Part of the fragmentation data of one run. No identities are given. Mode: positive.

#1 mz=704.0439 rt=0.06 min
Dominant [over 33%]:
644.012
Intermediate [8 to 33%]:
645.011
Minor [up to 8%]:
643.942; 646.021; 685.980

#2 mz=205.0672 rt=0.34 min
Dominant [over 33%]:
158.128
Intermediate [8 to 33%]:
84.083; 85.028; 144.101; 159.134; 205.069
Minor [up to 8%]:
85.080; 98.041; 98.060; 99.029; 100.073; 100.989; 126.088; 129.077; 133.007; 142.054

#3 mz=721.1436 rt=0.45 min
Dominant [over 33%]:
372.064
Intermediate [8 to 33%]:
196.033; 221.002; 373.067
Minor [up to 8%]:
197.034; 205.067; 210.050; 242.984; 275.989; 374.070; 388.047; 394.041; 721.142

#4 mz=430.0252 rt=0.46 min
Dominant [over 33%]:
196.033; 372.065
Intermediate [8 to 33%]:
197.037; 221.002
Minor [up to 8%]:
104.994; 116.990; 120.081; 132.986; 148.981; 152.067; 158.996; 161.984; 162.998; 174.013; 175.119; 194.032; 210.050; 222.002; 240.053; 252.970; 372.011; 373.072

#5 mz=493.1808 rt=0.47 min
Dominant [over 33%]:
120.080; 166.085
Intermediate [8 to 33%]:
121.083; 152.069
Minor [up to 8%]:
103.053; 110.060; 131.046; 149.059; 150.063; 153.073; 167.088; 196.033; 210.048; 221.002; 372.066

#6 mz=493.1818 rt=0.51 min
Dominant [over 33%]:
120.080; 166.085
Intermediate [8 to 33%]:
149.058; 152.068; 196.034; 210.051
Minor [up to 8%]:
103.057; 121.085; 131.046; 164.915; 167.066; 167.085; 190.013; 205.072; 236.027; 253.055; 263.010; 276.004; 306.003; 315.036; 372.070

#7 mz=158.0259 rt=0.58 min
Dominant [over 33%]:
112.019; 113.029; 158.027
Intermediate [8 to 33%]:
114.032
Minor [up to 8%]:
103.058; 140.019

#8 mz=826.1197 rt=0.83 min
Dominant [over 33%]:
188.070; 622.029
Intermediate [8 to 33%]:
205.097; 623.032
Minor [up to 8%]:
146.059; 159.090; 189.072; 206.105; 540.004; 624.033

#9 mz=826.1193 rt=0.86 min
Dominant [over 33%]:
188.070; 622.029
Intermediate [8 to 33%]:
205.095; 623.030
Minor [up to 8%]:
146.057; 159.089; 189.072; 206.098; 540.006; 624.032

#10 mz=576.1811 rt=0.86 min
Dominant [over 33%]:
121.028; 188.069; 196.060
Intermediate [8 to 33%]:
146.059; 189.070; 205.097
Minor [up to 8%]:
122.015; 122.029; 144.076; 145.081; 159.089; 160.094; 170.057; 197.063; 206.102; 279.058; 431.113

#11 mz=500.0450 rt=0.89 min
Dominant [over 33%]:
188.069
Intermediate [8 to 33%]:
146.059; 189.074; 205.096
Minor [up to 8%]:
118.065; 132.077; 144.080; 147.064; 159.091; 170.060; 190.074; 206.098

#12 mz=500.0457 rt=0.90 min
Dominant [over 33%]:
188.069
Intermediate [8 to 33%]:
146.059; 189.073; 205.097
Minor [up to 8%]:
118.065; 121.029; 132.077; 144.078; 147.060; 159.089; 170.056; 190.082

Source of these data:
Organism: Homo sapiens
Mass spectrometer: maXis
Material: plasma
Project: S aureus infection biomarkers
